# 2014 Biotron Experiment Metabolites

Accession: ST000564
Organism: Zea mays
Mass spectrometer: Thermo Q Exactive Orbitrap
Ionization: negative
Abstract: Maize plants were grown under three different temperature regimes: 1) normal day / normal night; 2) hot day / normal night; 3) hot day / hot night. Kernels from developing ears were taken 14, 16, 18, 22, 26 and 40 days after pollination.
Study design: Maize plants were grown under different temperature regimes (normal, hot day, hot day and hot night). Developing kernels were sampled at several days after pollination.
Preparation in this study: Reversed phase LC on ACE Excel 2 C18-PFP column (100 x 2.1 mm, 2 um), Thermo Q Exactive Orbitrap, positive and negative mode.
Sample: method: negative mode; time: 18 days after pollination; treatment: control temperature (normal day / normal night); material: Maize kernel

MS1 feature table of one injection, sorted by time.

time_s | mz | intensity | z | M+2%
724 | 296.9972 | 3.4e4 | - | -
725 | 129.0194 | 4.4e4 | - | -
726 | 360.2750 | 4.0e5 | 1 | 3
726 | 350.2462 | 3.7e4 | - | -
726 | 112.9538 | 5.8e4 | - | -
727 | 201.1492 | 5.2e4 | - | -
727 | 93.0075 | 9.5e4 | - | -
727 | 325.2019 | 4.4e4 | - | -
728 | 287.2230 | 8.2e4 | 1 | -
728 | 257.1754 | 7.0e4 | 1 | -
729 | 75.0080 | 9.0e4 | - | -
729 | 113.0176 | 5.9e4 | - | -
730 | 129.0194 | 4.0e4 | - | -
730 | 312.2262 | 3.8e4 | 1 | -
731 | 75.0081 | 8.8e4 | - | -
731 | 279.1601 | 5.0e4 | - | -
732 | 593.2720 | 3.5e4 | - | -
732 | 96.9597 | 1.7e5 | - | -
733 | 429.1497 | 2.1e5 | 1 | 3
733 | 221.1539 | 9.3e4 | 1 | -
733 | 177.0921 | 8.1e4 | 1 | -
733 | 497.1385 | 5.3e4 | 1 | -
733 | 236.1051 | 8.8e4 | 1 | -
733 | 220.1455 | 4.4e4 | - | -
733 | 356.2439 | 4.2e4 | 1 | -
733 | 379.2093 | 3.9e4 | - | -
733 | 329.1523 | 3.5e4 | 1 | 30
734 | 112.9727 | 8.2e4 | - | -
734 | 90.9938 | 5.0e4 | - | -
734 | 273.2073 | 4.9e4 | 1 | -
734 | 395.2435 | 3.7e4 | 1 | -
734 | 343.2119 | 3.4e4 | - | -
734 | 96.9597 | 1.7e5 | - | -
735 | 360.2750 | 2.3e5 | - | -
735 | 75.0081 | 8.3e4 | - | -
735 | 113.1102 | 4.0e4 | - | -
736 | 96.9597 | 1.9e5 | - | -
736 | 251.1322 | 6.5e4 | 1 | -
736 | 361.2793 | 5.3e4 | - | -
736 | 285.2068 | 1.5e5 | - | -
736 | 353.1944 | 3.3e4 | - | -
737 | 142.9817 | 5.4e4 | - | -
737 | 377.1585 | 1.0e5 | 1 | -
737 | 101.0241 | 8.8e4 | - | -
738 | 444.9721 | 3.1e5 | 1 | -
738 | 380.9767 | 8.2e4 | 1 | -
738 | 207.1386 | 6.9e4 | - | -
739 | 75.0081 | 8.0e4 | - | -
739 | 91.0126 | 4.4e4 | - | -
739 | 533.3486 | 7.6e4 | 1 | -
740 | 112.9822 | 1.4e5 | - | -
740 | 96.9597 | 1.9e5 | - | -
740 | 140.9861 | 1.3e5 | - | -
741 | 98.0243 | 5.3e4 | - | -
741 | 98.9555 | 6.6e4 | - | -
742 | 129.0194 | 4.1e4 | - | -
742 | 358.2597 | 3.8e4 | 1 | -
742 | 112.9541 | 5.6e4 | - | -
743 | 313.2386 | 2.5e5 | 1 | -
743 | 287.2230 | 1.7e5 | 1 | -
743 | 111.0069 | 5.9e4 | - | -
743 | 355.2099 | 3.4e4 | - | -
743 | 113.0241 | 6.9e4 | - | -
743 | 381.2258 | 5.5e4 | - | -
744 | 112.9724 | 9.8e4 | - | -
744 | 721.3648 | 1.9e5 | 1 | 11
744 | 96.9597 | 1.7e5 | - | -
744 | 113.0176 | 5.8e4 | - | -
744 | 789.3546 | 4.3e4 | - | -
745 | 75.0081 | 8.8e4 | - | -
745 | 520.9094 | 6.2e4 | - | -
745 | 355.1765 | 3.3e4 | - | -
746 | 663.2751 | 2.1e5 | 1 | 10
746 | 412.9664 | 2.5e5 | 1 | -
746 | 435.2966 | 9.1e4 | - | -
746 | 343.2119 | 7.4e4 | 1 | -
746 | 731.2650 | 6.1e4 | 1 | -
747 | 100.0037 | 5.1e4 | - | -
747 | 531.2722 | 5.1e4 | 1 | -
747 | 399.0085 | 3.6e4 | - | -
747 | 142.9816 | 5.9e4 | - | -
747 | 410.0400 | 3.5e4 | - | -
747 | 475.0290 | 2.3e5 | 1 | -
747 | 368.9765 | 1.0e5 | - | -
747 | 113.0169 | 6.1e4 | - | -
748 | 397.0119 | 8.7e4 | - | -
748 | 409.0369 | 2.1e5 | - | -
749 | 451.0674 | 4.7e4 | - | -
750 | 285.2068 | 1.7e5 | 1 | -
750 | 185.1180 | 6.3e4 | - | -
751 | 113.1102 | 4.2e4 | - | -
751 | 355.2099 | 3.3e4 | - | -
751 | 96.9597 | 1.7e5 | - | -
751 | 287.2230 | 1.6e5 | 1 | -
751 | 93.0075 | 9.7e4 | - | -
751 | 277.1810 | 4.4e4 | - | -
751 | 113.0161 | 4.2e4 | - | -
751 | 301.2377 | 3.5e4 | - | -
751 | 281.0621 | 6.5e4 | - | -
752 | 101.0241 | 8.6e4 | - | -
752 | 112.9541 | 5.3e4 | - | -
753 | 474.2619 | 6.2e4 | 1 | -
753 | 113.0172 | 6.0e4 | - | -
753 | 316.2572 | 3.5e4 | - | -
754 | 505.2568 | 8.6e4 | 1 | -
754 | 112.9722 | 7.4e4 | - | -
754 | 358.2597 | 4.7e4 | 1 | -
754 | 90.9935 | 3.6e4 | - | -
755 | 721.3648 | 1.9e5 | 1 | 9
755 | 112.9548 | 4.4e4 | - | -
755 | 789.3538 | 4.0e4 | 1 | -
755 | 113.0177 | 5.6e4 | - | -
756 | 663.2751 | 1.2e5 | 1 | 10
756 | 731.2649 | 4.0e4 | 1 | -
756 | 101.0241 | 8.9e4 | - | -
756 | 142.9817 | 6.4e4 | - | -
756 | 481.0417 | 3.3e4 | - | -
757 | 327.2178 | 1.1e5 | 1 | -
757 | 377.1583 | 6.1e4 | 1 | -
757 | 271.1916 | 5.6e4 | - | -
757 | 112.9536 | 6.1e4 | - | -
757 | 307.1583 | 3.5e4 | - | -
758 | 112.9598 | 3.5e4 | - | -
758 | 140.9861 | 1.3e5 | - | -
758 | 201.1492 | 3.9e4 | - | -
759 | 420.2495 | 9.4e4 | 1 | -
759 | 241.1444 | 3.7e4 | - | -
759 | 476.2783 | 6.4e4 | - | -
759 | 249.1494 | 6.2e4 | - | -
760 | 524.2987 | 3.3e4 | 1 | -
761 | 679.4057 | 4.9e4 | 1 | -
761 | 191.1077 | 4.0e5 | 1 | -
761 | 285.2068 | 1.7e5 | 1 | -
761 | 295.1582 | 3.5e4 | - | -
762 | 474.2620 | 1.9e5 | 1 | -
762 | 542.2502 | 8.0e4 | 1 | -
763 | 520.2672 | 3.0e5 | 1 | 7
763 | 563.3191 | 7.1e4 | 1 | -
763 | 96.9597 | 1.8e5 | - | -
763 | 307.1159 | 1.3e5 | 1 | -
763 | 140.9861 | 1.2e5 | - | -
763 | 112.9722 | 8.0e4 | - | -
763 | 195.1389 | 4.2e4 | - | -
763 | 113.0172 | 5.4e4 | - | -
763 | 571.2881 | 4.0e4 | 1 | -
764 | 75.0081 | 8.2e4 | - | -
764 | 140.9861 | 1.2e5 | - | -
765 | 112.9544 | 5.3e4 | - | -
765 | 512.2987 | 7.6e4 | 1 | -
766 | 215.1651 | 5.9e4 | 1 | -
767 | 311.1863 | 3.7e5 | 1 | -
767 | 379.1731 | 4.5e4 | - | -
768 | 297.1527 | 2.5e5 | 1 | 5
768 | 401.1224 | 2.1e5 | 1 | -
768 | 469.1098 | 6.3e4 | 1 | -
768 | 113.0179 | 5.5e4 | - | -
768 | 224.9990 | 4.3e4 | - | -
769 | 112.9533 | 5.4e4 | - | -
769 | 197.1182 | 3.5e4 | - | -
769 | 450.2620 | 5.5e4 | 1 | -
770 | 113.0170 | 5.8e4 | - | -
770 | 187.0975 | 4.6e4 | - | -
770 | 791.3677 | 3.4e5 | 1 | 11
770 | 859.3577 | 8.6e4 | 1 | 20
770 | 713.3509 | 4.8e4 | 1 | 30
770 | 388.3071 | 3.9e4 | - | -
771 | 630.3020 | 1.1e5 | 1 | -
771 | 271.1916 | 5.8e4 | 1 | -
771 | 87.0082 | 2.5e5 | - | -
771 | 698.2908 | 3.5e4 | - | -
771 | 337.1188 | 6.7e4 | - | -
771 | 497.1383 | 5.6e4 | - | -
772 | 520.2670 | 2.6e5 | 1 | 7
772 | 459.2018 | 1.7e5 | 1 | -
772 | 429.1495 | 1.7e5 | 1 | -
772 | 287.2229 | 1.0e5 | 1 | -
772 | 144.9917 | 7.2e4 | - | -
772 | 449.1741 | 5.9e4 | 1 | 27
772 | 113.0179 | 5.6e4 | - | -
772 | 542.2500 | 4.7e4 | 1 | -
773 | 98.9555 | 7.3e4 | - | -
773 | 383.2406 | 2.7e5 | 1 | -
773 | 112.9534 | 6.0e4 | - | -
773 | 129.0194 | 5.1e4 | - | -
773 | 451.2286 | 7.3e4 | - | -
773 | 112.9719 | 6.0e4 | - | -
774 | 379.2094 | 4.8e4 | - | -
775 | 571.2882 | 1.3e5 | 1 | -
775 | 430.9726 | 7.2e4 | - | -
775 | 283.1913 | 3.5e4 | - | -
775 | 285.2068 | 1.3e5 | - | -
775 | 140.9861 | 1.3e5 | - | -
775 | 494.9692 | 3.4e5 | 1 | -
775 | 312.2262 | 5.7e4 | 1 | -
775 | 417.2862 | 5.0e4 | - | -
775 | 597.3049 | 4.4e4 | 1 | -
776 | 113.0180 | 5.1e4 | - | -
777 | 358.2598 | 9.1e4 | - | -
777 | 362.2910 | 4.3e4 | - | -
777 | 301.2378 | 3.5e4 | - | -
778 | 113.0166 | 5.5e4 | - | -
778 | 112.9725 | 9.2e4 | - | -
779 | 101.0241 | 9.4e4 | - | -
779 | 214.0508 | 6.4e4 | 1 | -
780 | 281.0620 | 2.5e5 | - | -
780 | 544.2647 | 2.6e5 | 1 | 4
780 | 612.2527 | 8.2e4 | 1 | -
780 | 538.3151 | 1.4e5 | 1 | -
780 | 140.9861 | 1.3e5 | - | -
781 | 819.5270 | 1.8e5 | - | -
781 | 249.1494 | 7.5e4 | 1 | -
781 | 791.3676 | 4.0e5 | 1 | 10
781 | 277.1440 | 1.3e5 | 1 | -
781 | 859.3577 | 1.1e5 | 1 | 13
782 | 713.3512 | 5.1e4 | 1 | 35
782 | 417.2860 | 5.9e4 | 1 | -
782 | 249.1130 | 4.2e4 | - | -
783 | 575.2608 | 1.5e5 | - | -
783 | 643.2482 | 4.8e4 | 1 | -
783 | 821.5329 | 3.5e4 | - | -
783 | 129.0194 | 4.2e4 | - | -
784 | 451.2286 | 9.0e4 | 1 | -
784 | 576.2633 | 4.7e4 | 1 | -
784 | 383.2406 | 2.6e5 | 1 | -
784 | 263.1649 | 9.3e4 | 1 | -
784 | 505.1508 | 6.6e4 | 1 | -
785 | 431.2206 | 4.5e4 | - | -
785 | 91.0126 | 3.9e4 | - | -
786 | 92.0066 | 2.0e5 | - | -
786 | 363.1426 | 3.5e4 | - | -
786 | 295.1550 | 1.5e5 | 1 | -
786 | 321.1739 | 5.3e4 | - | -
786 | 113.0177 | 5.7e4 | - | -
787 | 140.9861 | 1.4e5 | - | -
788 | 820.5293 | 9.6e4 | - | -
789 | 680.2416 | 8.3e4 | 1 | -
789 | 613.2561 | 6.8e4 | 1 | -
789 | 559.3109 | 7.2e4 | 1 | -
789 | 534.2372 | 3.9e4 | - | -
789 | 748.2287 | 3.5e4 | 1 | -
790 | 197.9629 | 4.1e4 | - | -
790 | 612.2528 | 2.6e5 | - | -
791 | 699.3816 | 4.9e4 | 1 | -
792 | 311.2226 | 2.7e5 | - | -
792 | 314.2415 | 3.6e4 | - | -
793 | 377.1618 | 1.8e5 | 1 | -
794 | 445.1493 | 4.6e4 | - | -
794 | 101.0240 | 9.4e4 | - | -
794 | 75.0080 | 7.8e4 | - | -
795 | 361.1635 | 8.6e4 | 1 | -
797 | 140.9861 | 1.5e5 | - | -
798 | 266.1028 | 1.7e5 | 1 | -
799 | 559.3120 | 7.0e4 | 1 | -
799 | 379.1553 | 7.0e4 | - | -
799 | 371.2440 | 4.1e4 | - | -
799 | 275.1689 | 3.5e4 | - | -
801 | 277.1808 | 7.2e4 | 1 | -
801 | 694.2880 | 3.4e4 | 1 | -
801 | 279.1634 | 1.9e5 | 1 | -
801 | 504.3056 | 8.7e4 | 1 | -
801 | 616.3017 | 4.9e4 | 1 | -
801 | 768.2934 | 1.6e5 | 1 | -
801 | 796.5131 | 4.0e4 | 1 | -
802 | 554.3010 | 2.3e5 | 1 | 33
802 | 93.0075 | 9.6e4 | - | -
802 | 622.2889 | 8.5e4 | - | -
802 | 836.2792 | 6.4e4 | 1 | -
802 | 356.2438 | 3.8e4 | - | -
802 | 690.2755 | 3.8e4 | - | -
802 | 504.3107 | 5.6e4 | - | -
803 | 452.2782 | 3.7e5 | 1 | 3
803 | 313.2386 | 2.9e5 | 1 | 3
803 | 520.2666 | 6.6e4 | 1 | -
803 | 725.3967 | 8.0e4 | - | -
803 | 421.1883 | 9.0e4 | 1 | -
804 | 90.9938 | 4.2e4 | - | -
804 | 129.0194 | 4.2e4 | - | -
804 | 262.0691 | 4.0e4 | - | -
804 | 389.1723 | 3.7e4 | - | -
804 | 308.0753 | 7.4e4 | - | -
804 | 381.2257 | 4.2e4 | - | -
804 | 699.3822 | 2.1e5 | 1 | 11
804 | 767.3696 | 4.7e4 | 1 | -
805 | 140.9861 | 1.3e5 | - | -
806 | 112.9540 | 5.2e4 | - | -
807 | 285.2067 | 3.9e5 | 1 | -
808 | 75.0080 | 8.1e4 | - | -
808 | 96.9597 | 1.5e5 | - | -
808 | 465.2140 | 5.7e4 | 1 | -
808 | 211.1335 | 3.5e4 | - | -
809 | 271.2275 | 4.7e4 | - | -
809 | 421.2271 | 8.2e4 | 1 | -
809 | 100.0037 | 4.6e4 | - | -
810 | 441.2533 | 2.0e5 | 1 | -
810 | 140.9861 | 1.5e5 | - | -
810 | 101.0241 | 8.5e4 | - | -
812 | 485.2783 | 1.4e5 | 1 | -
812 | 93.0075 | 8.8e4 | - | -
812 | 300.1238 | 4.5e4 | 1 | -
812 | 529.3057 | 5.0e4 | 1 | -
813 | 132.8678 | 2.1e5 | - | -
813 | 480.9697 | 3.6e4 | - | -
814 | 101.0241 | 1.0e5 | - | -
814 | 588.2530 | 2.3e5 | 1 | 6
814 | 544.9668 | 1.8e5 | 1 | -
814 | 656.2390 | 8.1e4 | 1 | -
814 | 510.2363 | 4.4e4 | 1 | 38
815 | 363.0904 | 4.6e4 | - | -
815 | 374.9057 | 3.6e4 | - | -
816 | 725.3969 | 7.7e4 | 1 | 12
816 | 112.9544 | 5.0e4 | - | -
816 | 478.2939 | 3.9e4 | 1 | -
816 | 269.2117 | 8.7e4 | 1 | -
817 | 283.1914 | 4.2e4 | - | -
818 | 551.2595 | 2.7e5 | 1 | 7
818 | 619.2486 | 7.6e4 | 1 | -
818 | 416.3380 | 4.6e4 | 1 | -
818 | 140.9861 | 1.5e5 | - | -
819 | 75.0081 | 6.7e4 | - | -
819 | 309.2067 | 1.4e5 | - | -
819 | 413.1194 | 4.2e4 | - | -
819 | 345.1316 | 1.4e5 | 1 | -
820 | 629.3162 | 7.6e4 | 1 | -
820 | 551.2974 | 3.5e4 | 1 | 38
821 | 434.2389 | 1.5e5 | 1 | -
821 | 529.3015 | 9.4e4 | - | -
821 | 327.1968 | 8.9e4 | - | -
821 | 190.0156 | 3.3e4 | - | -
821 | 501.2242 | 9.3e4 | - | -
822 | 295.2271 | 9.4e4 | 1 | -
823 | 140.9861 | 1.6e5 | - | -
823 | 96.9597 | 1.4e5 | - | -
823 | 247.1335 | 7.5e4 | 1 | -
823 | 91.0127 | 4.1e4 | - | -
824 | 100.9607 | 6.7e4 | - | -
825 | 259.0354 | 8.1e4 | 1 | -
825 | 101.0241 | 8.7e4 | - | -
826 | 323.1895 | 1.1e5 | 1 | -
826 | 478.2940 | 1.5e5 | 1 | 8
826 | 393.1714 | 6.5e4 | - | -
826 | 113.0172 | 5.2e4 | - | -
827 | 129.9757 | 2.1e5 | - | -
827 | 256.0980 | 5.9e4 | 1 | -
827 | 75.0080 | 7.4e4 | - | -
827 | 144.9771 | 4.8e4 | - | -
827 | 113.0182 | 4.5e4 | - | -
828 | 101.0240 | 1.0e5 | - | -
829 | 313.2386 | 4.0e5 | 1 | 3
829 | 142.9817 | 9.7e4 | - | -
829 | 112.9724 | 9.0e4 | - | -
829 | 381.2258 | 5.5e4 | 1 | -
830 | 598.2889 | 7.2e4 | - | -
830 | 531.3046 | 5.3e4 | - | -
830 | 592.3029 | 4.0e4 | - | -
830 | 509.2891 | 6.7e4 | - | -
830 | 162.0486 | 3.5e4 | - | -
831 | 96.9692 | 3.6e5 | - | -
831 | 561.3267 | 3.7e5 | 1 | 8
831 | 530.3007 | 1.8e5 | - | -
831 | 744.2938 | 1.5e5 | 1 | -
831 | 532.2973 | 5.7e4 | 1 | -
831 | 629.3157 | 5.2e4 | 1 | -
832 | 812.2816 | 5.0e4 | 1 | -
832 | 453.0637 | 4.0e4 | - | -
832 | 480.3025 | 5.8e4 | - | -
832 | 477.0241 | 1.6e5 | - | -
832 | 363.0311 | 1.1e5 | 1 | -
832 | 480.3107 | 6.2e4 | - | -
833 | 298.2464 | 4.8e4 | - | -
833 | 365.2303 | 3.6e4 | - | -
833 | 140.9861 | 1.6e5 | - | -
833 | 788.5125 | 3.5e4 | - | -
833 | 271.2275 | 3.3e4 | - | -
834 | 361.1669 | 3.1e5 | 1 | -
834 | 297.2435 | 2.2e5 | - | -
834 | 399.0072 | 5.1e4 | - | -
834 | 113.0182 | 3.7e4 | - | -
834 | 478.0263 | 3.4e4 | - | -
834 | 429.1538 | 6.9e4 | 1 | -
834 | 326.1874 | 1.3e5 | - | -
834 | 144.9771 | 4.7e4 | - | -
835 | 179.0558 | 2.2e5 | - | -
835 | 222.0771 | 7.6e4 | - | -
835 | 367.2161 | 7.0e4 | 1 | -
835 | 529.3011 | 4.5e4 | - | -
835 | 140.9861 | 1.4e5 | - | -
835 | 485.1784 | 5.7e4 | - | -
835 | 112.9534 | 5.0e4 | - | -
835 | 116.0253 | 3.5e4 | - | -
836 | 267.1962 | 5.6e4 | 1 | -
836 | 87.0082 | 1.8e5 | 1 | -
838 | 309.2067 | 1.6e5 | 1 | -
838 | 140.9861 | 1.6e5 | - | -
840 | 144.9771 | 4.8e4 | - | -
840 | 339.2539 | 3.3e4 | - | -
840 | 411.2425 | 3.8e4 | - | -
841 | 142.9817 | 1.1e5 | - | -
841 | 243.1959 | 1.3e5 | 1 | -
841 | 311.2226 | 3.2e5 | 1 | 4
841 | 165.0408 | 6.2e4 | - | -
